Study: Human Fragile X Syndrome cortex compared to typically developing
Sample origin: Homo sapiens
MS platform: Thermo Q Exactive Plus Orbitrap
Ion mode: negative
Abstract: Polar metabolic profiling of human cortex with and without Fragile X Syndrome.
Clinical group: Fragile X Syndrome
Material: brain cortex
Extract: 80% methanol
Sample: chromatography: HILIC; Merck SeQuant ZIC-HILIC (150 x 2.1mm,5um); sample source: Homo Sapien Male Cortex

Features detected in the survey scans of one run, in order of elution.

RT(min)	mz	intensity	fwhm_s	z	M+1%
12.82	209.009	9.1e4	28	-	-
12.82	265.045	3.3e4	34	-	-
12.87	162.959	6.3e4	13	-	-
12.87	188.939	4.1e4	22	-	-
12.90	94.992	1.1e5	16	-	-
12.90	96.976	9.7e4	208	-	-
12.92	109.040	2.8e5	6	-	-
12.92	166.053	2.7e5	36	-	-
12.92	132.056	2.2e5	9	-	-
12.92	145.051	1.8e5	6	-	-
12.92	83.024	1.4e5	6	-	-
12.92	122.035	1.4e5	6	-	-
12.92	121.040	1.3e5	20	-	-
12.92	148.051	1.2e5	6	-	-
12.92	120.056	1.0e5	10	-	-
12.92	134.035	1.0e5	6	-	-
12.92	136.051	9.8e4	6	-	-
12.92	121.051	9.3e4	4	-	-
12.92	157.051	8.6e4	9	-	-
12.92	130.040	8.0e4	9	-	-
12.92	118.040	7.8e4	9	-	-
12.92	92.024	7.6e4	6	-	-
12.92	105.045	6.6e4	16	-	-
12.92	186.078	6.3e4	6	-	-
12.92	110.035	5.9e4	6	-	-
12.92	147.067	5.4e4	7	-	-
12.92	189.077	5.1e4	7	-	-
12.92	81.044	5.1e4	7	-	-
12.92	125.035	4.9e4	6	-	-
12.92	187.062	4.8e4	6	-	-
12.92	149.046	4.5e4	4	-	-
12.92	93.008	4.5e4	9	-	-
12.92	94.029	3.9e4	35	-	-
12.92	135.029	3.2e4	17	-	-
12.92	201.077	3.0e4	9	-	-
12.92	153.066	3.0e4	26	-	-
12.95	224.916	3.2e4	14	-	-
12.95	198.923	3.1e4	10	-	-
12.95	246.930	3.0e4	19	-	-
12.99	131.035	8.5e4	9	-	-
12.99	121.051	8.0e4	6	-	-
12.99	234.921	4.5e4	83	-	-
13.02	341.192	6.0e4	20	1	13
13.02	162.959	5.7e4	10	-	-
13.02	210.931	3.4e4	19	-	-
13.02	149.060	2.9e4	54	-	-
13.07	162.893	2.8e4	44	-	-
13.09	143.107	2.4e5	13	-	-
13.11	145.051	1.3e5	14	-	-
13.11	148.051	8.5e4	7	-	-
13.11	172.062	4.0e4	7	-	-
13.11	144.056	3.0e4	9	-	-
13.14	134.035	9.8e4	13	-	-
13.14	122.035	8.8e4	13	-	-
13.14	136.051	8.4e4	13	-	-
13.14	157.051	8.3e4	14	-	-
13.14	130.040	7.0e4	13	-	-
13.14	211.060	6.0e4	29	-	-
13.14	147.067	5.2e4	13	-	-
13.14	124.050	4.7e4	14	-	-
13.14	162.066	4.4e4	14	-	-
13.14	160.051	4.2e4	9	-	-
13.14	315.046	4.1e4	31	-	-
13.14	271.082	4.0e4	22	-	-
13.14	187.062	3.9e4	14	-	-
13.14	93.008	3.8e4	14	-	-
13.14	86.023	3.6e4	25	-	-
13.16	121.051	7.4e4	12	-	-
13.16	107.024	4.5e4	7	-	-
13.16	174.961	3.9e4	79	-	-
13.16	125.034	3.6e4	12	-	-
13.16	97.039	3.3e4	17	-	-
13.16	113.034	3.0e4	33	-	-
13.16	194.033	3.0e4	22	-	-
13.19	174.954	1.7e5	68	-	-
13.19	117.074	3.2e4	19	-	-
13.19	89.020	3.1e4	14	-	-
13.19	293.063	1.4e5	26	-	-
13.21	178.059	2.9e5	28	1	8
13.21	156.077	2.0e5	25	-	-
13.21	154.061	1.7e5	71	-	-
13.21	347.216	8.3e4	14	-	-
13.21	565.294	3.0e4	13	1	29
13.21	89.026	2.8e4	9	-	-
13.22	391.180	7.9e4	20	-	-
13.22	489.159	3.0e4	19	-	-
13.24	213.084	1.1e5	28	-	-
13.24	229.062	6.4e4	25	-	-
13.24	233.924	6.1e4	114	-	-
13.24	521.328	5.8e4	13	1	22
13.24	391.168	4.2e4	19	1	24
13.24	384.193	3.2e4	23	-	-
13.26	155.946	1.4e5	73	-	-
13.26	148.051	1.1e5	7	-	-
13.26	174.101	9.9e4	23	-	-
13.26	118.040	9.7e4	14	-	-
13.26	133.051	8.0e4	13	-	-
13.26	149.046	4.6e4	12	-	-
13.26	202.073	3.7e4	12	-	-
13.26	145.061	3.7e4	41	-	-
13.26	146.071	3.2e4	13	-	-
13.28	173.957	2.3e5	124	-	-
13.28	143.107	2.3e5	6	-	-
13.28	235.079	1.4e5	32	1	11
13.28	196.057	4.5e4	29	-	-
13.28	347.070	3.5e4	16	-	-
13.28	315.033	3.5e4	29	-	-
13.28	164.115	3.3e4	93	-	-
13.28	136.936	3.2e4	36	-	-
13.28	258.082	3.0e4	20	-	-
13.28	385.173	2.9e4	17	-	-
13.29	253.077	8.5e4	30	1	16
13.31	115.075	2.7e5	164	-	-
13.31	259.161	3.6e4	28	-	-
13.31	126.055	3.3e4	73	-	-
13.31	133.086	3.3e4	32	-	-
13.31	301.051	5.8e4	35	-	-
13.33	104.034	2.8e4	78	-	-
13.36	121.028	3.0e5	140	-	-
13.36	114.055	2.3e5	130	-	-
13.36	96.984	3.0e4	58	-	-
13.36	251.053	2.9e4	22	-	-
13.38	131.035	6.6e4	4	-	-
13.38	107.024	3.7e4	10	-	-
13.38	125.035	2.8e4	13	-	-
13.43	292.892	9.3e4	114	-	-
13.45	310.902	5.0e4	64	-	-
13.48	148.952	3.6e4	7	-	-
13.50	166.053	3.0e5	4	-	-
13.50	94.992	1.3e5	32	-	-
13.50	145.051	1.1e5	7	-	-
13.50	131.035	7.8e4	9	-	-
13.50	160.051	4.8e4	13	-	-
13.50	162.066	4.5e4	17	-	-
13.50	173.046	4.1e4	6	-	-
13.50	133.040	4.0e4	6	-	-
13.50	172.062	3.8e4	15	-	-
13.50	146.035	3.2e4	10	-	-
13.53	122.032	3.3e4	58	-	-
13.55	90.970	1.7e5	55	-	-
13.55	139.006	3.0e4	45	-	-
13.55	140.071	2.9e4	44	-	-
13.60	94.992	1.2e5	6	-	-
13.60	89.020	3.4e4	23	-	-
13.62	286.912	4.7e4	53	-	-
13.62	209.009	3.4e4	45	-	-
13.62	192.919	3.3e4	126	-	-
13.65	140.965	8.3e4	31	-	-
13.65	75.993	3.1e4	83	-	-
13.65	196.928	3.0e4	36	-	-
13.67	74.992	1.5e5	9	-	-
13.67	162.960	1.1e5	15	-	-
13.70	132.056	2.9e5	13	-	-
13.70	145.051	2.4e5	13	-	-
13.70	131.035	2.3e5	4	-	-
13.70	83.024	2.2e5	13	-	-
13.70	148.051	2.0e5	13	-	-
13.70	122.035	1.7e5	13	-	-
13.70	120.056	1.6e5	12	-	-
13.70	121.040	1.6e5	32	-	-
13.70	136.051	1.6e5	12	-	-
13.70	134.035	1.5e5	12	-	-
13.70	171.067	1.4e5	12	-	-
13.70	163.062	1.4e5	13	-	-
13.70	121.051	1.3e5	13	-	-
13.70	130.040	1.3e5	13	-	-
13.70	118.040	1.3e5	12	-	-
13.70	92.024	1.2e5	12	-	-
13.70	150.066	1.2e5	9	-	-
13.70	157.051	1.2e5	13	-	-
13.70	175.062	1.1e5	10	-	-
13.70	105.045	1.0e5	13	-	-
13.70	147.067	9.8e4	4	-	-
13.70	133.051	9.4e4	12	-	-
13.70	149.046	8.8e4	4	-	-
13.70	186.078	8.3e4	10	-	-
13.70	162.066	8.2e4	10	-	-
13.70	110.035	8.1e4	13	-	-
13.70	124.050	7.6e4	13	-	-
13.70	187.062	7.4e4	10	-	-
13.70	189.077	6.9e4	10	-	-
13.70	172.062	6.6e4	10	-	-
13.70	95.024	6.1e4	13	-	-
13.70	198.078	5.5e4	6	-	-
13.70	202.073	5.3e4	10	-	-
13.70	93.008	5.1e4	12	-	-
13.70	201.077	5.1e4	9	-	-
13.70	146.071	4.4e4	10	-	-
13.70	435.045	4.3e4	16	-	-
13.70	228.089	4.3e4	3	-	-
13.70	114.018	3.8e4	18	-	-
13.70	198.923	3.8e4	137	-	-
13.70	97.039	3.7e4	12	-	-
13.70	240.089	3.2e4	3	-	-
13.70	212.094	3.0e4	10	-	-
13.70	230.104	3.0e4	3	-	-
13.70	151.039	2.9e4	32	-	-
13.70	135.055	2.9e4	10	-	-
13.70	184.062	2.8e4	10	-	-
13.70	151.050	2.8e4	10	-	-
13.72	199.097	3.0e4	108	-	-
13.74	78.958	2.7e5	19	-	-
13.74	187.119	4.3e4	20	-	-
13.77	91.029	1.5e5	13	-	-
13.77	208.934	9.5e4	82	-	-
13.77	107.024	7.0e4	12	-	-
13.77	125.035	5.1e4	13	-	-
13.77	133.040	2.9e4	20	-	-
13.79	144.056	3.6e4	6	-	-
13.79	146.035	3.0e4	7	-	-
13.82	164.046	3.4e4	6	-	-
13.82	110.975	2.8e4	6	-	-
13.84	116.927	1.9e5	29	-	-
13.84	112.936	1.5e5	7	-	-
13.91	116.927	2.7e5	4	-	-
13.91	118.950	4.4e4	73	-	-
13.94	96.976	9.5e4	39	-	-
13.96	116.071	2.9e5	9	-	-
13.96	313.931	6.0e4	64	-	-
13.96	235.953	4.0e4	80	-	-
13.96	210.931	3.6e4	77	-	-
13.96	133.991	3.2e4	151	-	-
13.96	216.922	3.1e4	18	-	-
14.01	94.992	1.5e5	16	-	-
14.01	121.040	1.2e5	19	-	-
14.01	83.024	1.1e5	12	-	-
14.01	202.073	2.8e4	12	-	-
14.04	145.051	1.1e5	12	-	-
14.04	131.035	9.5e4	7	-	-
14.04	162.066	5.6e4	9	-	-
14.04	147.067	5.4e4	26	-	-
14.04	107.043	5.1e4	9	-	-
14.04	149.046	4.8e4	7	-	-
14.04	172.062	4.7e4	7	-	-
14.04	160.051	4.4e4	12	-	-
14.04	107.024	4.3e4	9	-	-
14.04	93.008	4.1e4	6	-	-
14.04	144.056	3.9e4	4	-	-
14.04	198.078	3.9e4	23	-	-
14.04	146.071	3.5e4	10	-	-
14.04	174.066	3.0e4	7	-	-
14.06	116.071	3.1e5	10	-	-
14.06	96.968	2.6e5	39	-	-
14.09	143.107	2.5e5	6	-	-
14.13	131.035	6.4e4	6	-	-
14.13	116.958	3.2e4	85	-	-
14.16	90.970	1.9e5	25	-	-
14.21	94.992	1.4e5	12	-	-
14.21	131.035	1.0e5	6	-	-
14.21	152.046	3.4e4	9	-	-
14.26	201.077	3.8e4	13	-	-
14.28	109.040	2.6e5	26	-	-
14.28	132.056	2.2e5	7	-	-
14.28	145.051	1.5e5	9	-	-
14.28	122.035	1.4e5	9	-	-
14.28	136.051	9.6e4	15	-	-
14.28	134.035	9.5e4	15	-	-
14.28	131.035	9.3e4	7	-	-
14.28	92.024	8.7e4	13	-	-
14.28	157.051	7.5e4	9	-	-
14.28	162.066	6.0e4	9	-	-
14.28	189.077	5.9e4	10	-	-
14.28	186.078	5.9e4	13	-	-
14.28	160.051	5.6e4	6	-	-
14.28	124.051	5.2e4	10	-	-
14.28	93.008	4.7e4	10	-	-
14.28	144.056	4.2e4	7	-	-
14.28	133.040	3.9e4	6	-	-
14.28	164.046	3.7e4	12	-	-
14.28	125.035	3.7e4	13	-	-
14.28	146.035	3.7e4	12	-	-
14.28	202.073	3.6e4	7	-	-
14.28	138.066	3.5e4	10	-	-
14.28	173.046	3.4e4	9	-	-
14.28	177.077	3.2e4	13	-	-
14.28	190.073	3.1e4	6	-	-
14.28	184.062	3.1e4	6	-	-
14.28	216.089	2.9e4	9	-	-
14.28	135.055	2.8e4	12	-	-
14.30	89.020	3.7e4	34	-	-
14.33	143.107	2.6e5	15	-	-
14.40	145.051	8.4e4	6	-	-
14.43	143.107	2.5e5	7	-	-
14.43	90.970	1.9e5	19	-	-
14.43	224.916	3.9e4	102	-	-
14.43	133.991	3.4e4	29	-	-
14.43	116.079	2.8e4	47	-	-
14.45	155.946	9.5e4	105	-	-
14.45	113.060	2.9e4	12	-	-
14.50	148.043	3.8e4	32	-	-
14.52	116.071	2.8e5	9	-	-
14.52	149.060	2.8e4	61	-	-
14.57	254.982	2.1e5	20	1	10
14.57	94.992	1.8e5	23	-	-
14.62	125.899	2.9e4	12	-	-
14.65	143.107	2.4e5	10	-	-
14.65	78.958	2.0e5	26	-	-
14.65	121.051	8.7e4	12	-	-
14.65	136.050	7.8e4	10	-	-
14.67	116.071	2.9e5	10	-	-
14.67	90.970	2.0e5	23	-	-
14.72	107.933	3.3e4	28	-	-
14.72	166.065	2.9e4	99	-	-
14.74	109.040	2.1e5	26	-	-
14.74	145.051	1.1e5	15	-	-
14.74	131.035	8.0e4	16	-	-
14.74	162.066	3.6e4	12	-	-
14.74	149.046	3.4e4	12	-	-
14.74	144.110	3.2e4	88	-	-
14.74	125.035	3.1e4	16	-	-
14.74	201.077	2.8e4	10	-	-
14.74	173.046	2.8e4	7	-	-
14.79	96.968	2.1e5	73	-	-
14.79	74.023	1.1e5	110	-	-
14.82	129.091	1.9e5	311	1	8
14.86	89.020	3.2e4	22	-	-
14.89	131.035	4.6e4	6	-	-
14.89	146.035	2.9e4	7	-	-
14.94	78.958	1.7e5	6	-	-
14.94	140.965	1.2e5	73	-	-
14.94	151.039	2.9e4	9	-	-
14.96	123.044	1.8e5	83	-	-
14.96	162.960	1.3e5	104	-	-
14.96	125.899	4.1e4	10	-	-
14.99	93.016	4.0e4	83	-	-
15.06	74.989	3.1e4	105	-	-
15.08	172.062	3.0e4	12	-	-
15.11	128.034	2.5e5	15	-	-
15.11	94.992	2.1e5	10	-	-
15.11	125.899	3.0e4	7	-	-
15.16	150.937	3.3e4	50	-	-
15.18	131.035	1.0e5	6	-	-
15.21	107.933	3.2e4	50	-	-
15.25	130.040	8.4e4	26	-	-
15.25	123.901	7.9e4	107	-	-
15.28	83.024	1.8e5	7	-	-
15.33	174.040	6.9e4	12	-	-
15.33	201.113	3.0e4	47	-	-
15.35	116.071	2.5e5	12	-	-
15.38	128.034	2.1e5	28	-	-
15.38	78.958	1.7e5	10	-	-
15.38	114.018	3.5e4	39	-	-
15.38	112.039	3.4e4	16	-	-
15.38	214.073	3.0e4	10	-	-
15.40	143.107	2.5e5	23	-	-
15.40	89.020	2.9e4	25	-	-
15.40	127.050	2.8e4	15	-	-
15.45	117.928	1.6e5	64	-	-
15.45	156.056	3.4e4	29	-	-
15.45	188.057	3.2e4	12	-	-
15.47	146.035	5.8e4	31	-	-
15.47	161.082	3.4e4	7	-	-
15.47	230.104	2.9e4	4	-	-
15.50	126.055	3.1e4	42	-	-
15.52	130.050	3.4e4	60	-	-
15.57	143.107	2.5e5	6	-	-
15.57	92.024	1.5e5	13	-	-
15.57	108.019	9.5e4	32	-	-
15.60	83.024	2.8e5	19	-	-
15.60	122.035	2.7e5	18	-	-
15.60	134.035	2.2e5	31	-	-
15.60	91.029	2.0e5	32	-	-
15.60	131.035	1.9e5	18	-	-
15.60	120.056	1.8e5	37	-	-
15.60	121.051	1.8e5	31	-	-
15.60	130.040	1.7e5	22	-	-
15.60	157.051	1.7e5	19	-	-
15.60	105.045	1.6e5	19	-	-
15.60	133.051	1.5e5	25	-	-
15.60	78.958	1.4e5	7	-	-
15.60	159.067	1.4e5	13	-	-
15.60	118.040	1.4e5	31	-	-
15.60	171.067	1.3e5	38	-	-
15.60	107.024	1.3e5	7	-	-
15.60	147.067	1.2e5	13	-	-
15.60	175.062	1.2e5	19	-	-
15.60	172.062	9.9e4	6	-	-
15.60	150.066	9.6e4	38	-	-
15.60	189.078	9.3e4	29	-	-
15.60	202.073	8.4e4	6	-	-
15.60	161.046	8.4e4	6	-	-
15.60	137.035	8.2e4	50	-	-
15.60	119.024	7.9e4	37	-	-
15.60	173.046	7.4e4	25	-	-
15.60	146.071	7.2e4	13	-	-
15.60	164.046	7.0e4	18	-	-
15.60	177.077	6.9e4	29	-	-
15.60	198.078	5.9e4	25	-	-
15.60	201.078	5.7e4	19	-	-
15.60	135.055	5.6e4	29	-	-
15.60	216.089	5.6e4	31	-	-
15.60	123.019	5.2e4	13	-	-
15.60	151.050	4.9e4	19	-	-
15.60	120.019	4.6e4	7	-	-
15.60	188.057	4.6e4	4	-	-
15.60	166.061	4.5e4	7	-	-
15.60	138.066	4.4e4	34	-	-
15.60	178.061	4.3e4	18	-	-
15.60	110.024	4.1e4	45	-	-
15.60	228.089	4.1e4	8	-	-
